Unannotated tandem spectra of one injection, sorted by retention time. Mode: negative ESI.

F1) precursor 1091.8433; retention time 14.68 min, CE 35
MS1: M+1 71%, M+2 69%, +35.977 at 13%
113.082	55
232.021	92
246.251	80
343.384	92
398.324	91
753.397	100
859.503	95
913.273	98

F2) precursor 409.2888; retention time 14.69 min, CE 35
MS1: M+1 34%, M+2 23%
288.895	94
290.944	87
321.378	100
407.025	81

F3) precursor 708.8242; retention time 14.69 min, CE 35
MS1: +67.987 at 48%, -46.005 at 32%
110.086	39
164.927	47
174.956	100
368.889	60
429.063	46
648.548	46

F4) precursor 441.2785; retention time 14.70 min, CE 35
89.940	14
146.960	34
174.955	100
190.026	14
227.779	13
273.169	12
281.295	16
304.912	92

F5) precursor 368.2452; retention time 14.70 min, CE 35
68.017	25
89.894	30
94.925	38
108.074	29
149.027	29
199.044	44
224.076	80
296.096	45
324.091	100
338.176	35

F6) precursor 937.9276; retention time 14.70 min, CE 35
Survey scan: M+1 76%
115.040	6
158.937	7
160.208	8
283.263	33
455.042	8
684.339	10
713.973	10
808.926	10
891.620	49
937.929	100

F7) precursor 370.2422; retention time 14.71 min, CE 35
68.995	100
104.059	63
120.103	60
137.990	69
147.148	55
301.264	57
311.299	66

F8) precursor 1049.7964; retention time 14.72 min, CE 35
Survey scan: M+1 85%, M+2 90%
144.050	64
174.053	67
195.219	77
304.907	97
351.046	95
422.743	92
426.359	83
479.444	98
729.927	94
943.864	100

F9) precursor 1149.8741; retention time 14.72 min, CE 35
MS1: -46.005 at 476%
122.093	9
128.139	8
139.914	8
153.138	10
182.783	10
640.733	13
759.525	12
813.465	12
997.783	16
1013.819	100

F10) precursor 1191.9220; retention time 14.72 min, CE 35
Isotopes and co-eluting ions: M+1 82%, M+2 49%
203.918	9
287.843	9
582.411	12
759.526	10
778.751	11
808.950	11
813.513	11
997.786	25
1013.819	100
1055.867	84

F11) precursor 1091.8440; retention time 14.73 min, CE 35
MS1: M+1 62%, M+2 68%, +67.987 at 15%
104.897	53
122.147	63
122.152	59
172.039	67
257.261	76
297.009	95
433.423	88
435.407	82
729.533	100
737.336	91

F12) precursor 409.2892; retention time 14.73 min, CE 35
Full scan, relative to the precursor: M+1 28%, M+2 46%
78.918	100
88.088	44
90.025	42
109.077	39
122.075	67
144.985	44
159.079	49

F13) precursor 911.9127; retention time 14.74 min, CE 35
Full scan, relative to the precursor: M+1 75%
143.903	16
237.967	16
283.263	50
286.689	16
350.023	19
512.843	18
564.314	20
568.411	16
728.691	16
911.912	100

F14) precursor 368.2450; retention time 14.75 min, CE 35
69.059	39
113.982	36
174.096	36
183.050	65
199.044	53
224.076	80
285.061	35
296.097	45
324.092	100
332.993	46

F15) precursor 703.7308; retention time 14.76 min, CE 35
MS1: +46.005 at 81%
120.852	23
157.892	23
179.881	20
224.000	23
448.452	25
703.736	100

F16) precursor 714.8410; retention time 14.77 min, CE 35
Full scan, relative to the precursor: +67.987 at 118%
102.957	78
157.866	79
280.213	88
297.334	83
338.319	81
374.908	100
437.673	82
490.561	94

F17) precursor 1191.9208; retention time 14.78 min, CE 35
322.724	11
338.116	11
361.138	14
491.742	12
564.719	11
997.793	22
1013.820	100
1055.867	76
1082.922	13
1108.665	13

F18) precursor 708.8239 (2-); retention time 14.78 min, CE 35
147.296	24
147.304	32
147.314	79
147.323	32
147.332	23
164.927	27
173.402	100
173.412	38
232.913	22
1248.496	22

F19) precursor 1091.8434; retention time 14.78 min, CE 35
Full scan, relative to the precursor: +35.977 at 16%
103.950	53
107.016	65
202.224	74
215.096	75
374.670	96
424.699	88
466.094	90
490.166	95
688.582	94
1003.841	100

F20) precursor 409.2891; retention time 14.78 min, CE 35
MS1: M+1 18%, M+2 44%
77.050	97
158.914	91
185.121	100
341.076	97

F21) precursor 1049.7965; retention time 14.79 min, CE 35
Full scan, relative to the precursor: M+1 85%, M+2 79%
147.096	83
149.965	69
150.084	66
152.160	77
153.079	62
173.045	80
180.938	81
222.061	87
345.733	81
668.903	100

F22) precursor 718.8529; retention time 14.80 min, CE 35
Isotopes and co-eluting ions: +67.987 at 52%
167.064	41
174.956	100
242.944	53
275.092	40
310.930	51
418.123	42
456.537	52
624.682	48

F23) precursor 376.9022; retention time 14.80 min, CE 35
104.101	26
104.953	100
133.056	26
182.078	27
262.892	31
273.301	31
296.109	27
297.135	27
323.100	26
331.266	36

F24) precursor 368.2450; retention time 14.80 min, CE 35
137.082	35
224.076	63
287.095	31
296.096	80
324.091	100

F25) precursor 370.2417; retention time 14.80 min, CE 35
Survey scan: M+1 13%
95.067	24
101.995	22
112.985	100
150.173	22
196.875	24
198.828	21
292.829	23

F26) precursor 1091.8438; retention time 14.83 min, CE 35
106.010	60
142.815	75
169.979	67
175.975	78
351.095	89
556.203	92
591.815	100
649.566	83
918.536	93
952.896	85

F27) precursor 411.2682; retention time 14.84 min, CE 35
72.102	45
78.918	100
122.117	51
178.898	41
206.155	44
318.375	38

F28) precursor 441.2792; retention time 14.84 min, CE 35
79.113	15
89.935	15
146.960	59
174.955	100
304.913	91
378.382	15

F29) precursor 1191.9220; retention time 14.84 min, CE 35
109.954	7
114.035	7
119.119	7
120.948	7
198.911	8
233.053	9
441.039	12
997.787	19
1013.819	87
1055.864	100

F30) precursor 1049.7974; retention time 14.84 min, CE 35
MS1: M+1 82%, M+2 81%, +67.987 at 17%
265.319	66
280.131	79
316.859	82
352.894	67
383.873	100
401.486	66
406.229	67
466.807	78
736.261	84
874.418	78

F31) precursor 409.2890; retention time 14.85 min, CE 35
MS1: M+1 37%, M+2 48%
102.072	90
102.926	69
105.981	85
193.864	100
292.818	74

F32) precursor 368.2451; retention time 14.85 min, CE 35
116.072	34
199.044	45
222.127	33
269.320	32
296.097	91
324.092	100
350.347	38

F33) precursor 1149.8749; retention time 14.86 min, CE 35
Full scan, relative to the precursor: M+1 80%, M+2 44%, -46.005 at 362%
117.838	9
118.993	9
131.124	9
136.910	9
180.206	11
263.205	13
923.851	15
997.787	22
1007.435	16
1013.818	100

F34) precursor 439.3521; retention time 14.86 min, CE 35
93.029	35
148.028	31
166.923	100
189.837	32
229.260	34
262.057	31
411.343	38

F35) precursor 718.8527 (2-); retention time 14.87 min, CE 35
147.295	45
147.304	42
147.314	85
147.323	30
173.403	100
173.412	43
174.955	53
242.942	31
310.929	28
1075.694	27

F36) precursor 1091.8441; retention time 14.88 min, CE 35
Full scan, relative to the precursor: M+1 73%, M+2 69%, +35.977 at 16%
144.917	80
146.119	81
147.916	72
156.994	83
188.240	75
935.864	100

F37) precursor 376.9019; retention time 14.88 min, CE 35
94.004	26
104.953	100
172.000	23
189.842	22
226.286	25
228.973	26
295.187	26
309.050	26
317.921	28
330.303	22

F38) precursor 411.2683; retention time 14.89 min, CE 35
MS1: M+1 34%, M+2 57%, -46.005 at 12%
78.033	41
78.918	100
80.945	36
102.136	38
148.845	41
184.068	37
217.946	36
357.344	43
371.917	44
389.149	36

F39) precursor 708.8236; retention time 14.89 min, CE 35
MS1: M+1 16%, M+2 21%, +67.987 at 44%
101.851	70
164.928	70
189.000	65
245.155	73
249.175	63
300.902	75
368.889	100
424.164	72
462.128	69
668.102	78

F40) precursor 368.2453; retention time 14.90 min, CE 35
100.099	22
103.079	22
131.167	25
224.076	36
296.097	52
324.091	100
357.139	25

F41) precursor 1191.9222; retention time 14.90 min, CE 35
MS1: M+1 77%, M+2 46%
244.132	11
330.128	11
527.883	11
681.899	11
693.661	13
859.179	11
997.787	26
1013.818	100
1046.244	12
1055.866	90

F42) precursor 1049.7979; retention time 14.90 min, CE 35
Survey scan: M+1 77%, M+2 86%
142.129	62
173.136	100
175.921	60
333.363	74
345.713	85
364.098	74
641.560	99
774.546	80

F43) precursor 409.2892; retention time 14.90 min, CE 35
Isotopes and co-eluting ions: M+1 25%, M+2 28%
81.110	93
85.120	87
112.993	93
148.003	86
345.195	94
396.705	100

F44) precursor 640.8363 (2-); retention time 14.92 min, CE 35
164.926	49
173.402	100
173.411	47
174.955	51
242.943	19
300.900	19
368.888	44
436.876	18
519.191	17
1036.244	18

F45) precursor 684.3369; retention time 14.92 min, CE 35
93.949	25
112.985	80
145.097	24
408.390	24
464.156	25
505.317	35
506.320	100
515.453	26
638.419	59

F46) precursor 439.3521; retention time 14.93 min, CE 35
166.923	100
174.955	70
178.865	34
234.911	58
281.977	30
295.890	29

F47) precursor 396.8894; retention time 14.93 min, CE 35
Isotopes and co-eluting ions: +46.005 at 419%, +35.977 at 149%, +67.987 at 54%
82.086	45
146.923	100
192.928	85
201.155	50
222.019	45
259.126	48
312.302	50
333.070	50
344.735	48
382.430	51

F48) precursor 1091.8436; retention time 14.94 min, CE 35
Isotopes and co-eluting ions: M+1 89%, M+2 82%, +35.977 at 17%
277.117	82
361.923	87
451.882	99
476.071	100
494.222	82
531.271	99
633.558	85
692.176	91
819.050	88
1054.801	82

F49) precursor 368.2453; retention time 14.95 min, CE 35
66.053	35
112.097	42
112.985	39
152.821	42
224.076	100
244.974	36
274.012	42
293.923	40
296.096	72
324.092	74

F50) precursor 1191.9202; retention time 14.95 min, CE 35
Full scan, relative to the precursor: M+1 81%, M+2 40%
112.896	5
134.894	7
253.008	11
275.001	9
293.090	9
300.202	9
629.607	10
997.785	15
1013.819	100
1055.866	79

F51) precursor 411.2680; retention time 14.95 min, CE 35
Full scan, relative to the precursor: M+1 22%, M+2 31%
65.911	32
78.918	100
111.079	35
143.026	38
160.864	37
386.061	35

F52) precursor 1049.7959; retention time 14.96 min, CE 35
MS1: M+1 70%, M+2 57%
124.046	50
194.811	64
243.112	68
252.859	75
267.288	88
275.799	93
305.754	72
602.148	69
633.292	100
719.268	76

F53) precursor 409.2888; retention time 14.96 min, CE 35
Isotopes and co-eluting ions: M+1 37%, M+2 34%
67.772	13
73.202	14
94.072	13
103.528	15
103.826	13
114.615	14
151.655	14
173.407	100
251.074	17
360.356	13

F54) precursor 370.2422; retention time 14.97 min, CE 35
68.995	30
112.985	100
165.987	23
190.994	20
245.049	21

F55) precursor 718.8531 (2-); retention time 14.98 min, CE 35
173.399	34
173.409	100
174.955	23
242.943	18
310.930	14
378.916	18
512.253	14
634.115	12
672.358	23
1376.294	13

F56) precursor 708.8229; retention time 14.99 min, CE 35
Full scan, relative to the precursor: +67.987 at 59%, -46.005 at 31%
134.948	48
151.866	61
164.927	84
174.956	100
182.798	48
183.000	54
347.963	55
405.164	57
438.071	53
699.121	61

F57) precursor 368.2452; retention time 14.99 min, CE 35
133.005	19
170.851	20
197.075	19
224.075	50
233.050	21
296.097	65
308.285	21
311.961	21
324.092	100
349.727	26

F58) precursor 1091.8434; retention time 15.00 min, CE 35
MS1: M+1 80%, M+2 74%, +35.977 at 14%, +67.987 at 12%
155.147	74
261.212	88
428.846	83
437.510	86
471.375	84
632.783	89
701.564	99
722.625	100
810.113	78
1011.467	85

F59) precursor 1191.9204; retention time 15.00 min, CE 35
170.824	12
273.970	11
411.917	11
426.931	11
472.441	14
505.294	10
909.925	12
997.794	13
1013.818	100
1055.866	100

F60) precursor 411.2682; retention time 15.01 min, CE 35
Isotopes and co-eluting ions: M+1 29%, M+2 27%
78.918	100
92.005	29
96.970	28
102.048	33
123.012	36
173.182	35
178.867	36
180.110	33
304.178	35
346.828	37

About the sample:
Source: Homo sapiens
Acquired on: Obitrap ID-X Tribrid
Sample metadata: decomposition stage: Skeletonised; material: tibial bone; method: HILIC, negative ESI, metabolomics; time: 219 days post-mortem; clinical group: deceased body donor
Dataset: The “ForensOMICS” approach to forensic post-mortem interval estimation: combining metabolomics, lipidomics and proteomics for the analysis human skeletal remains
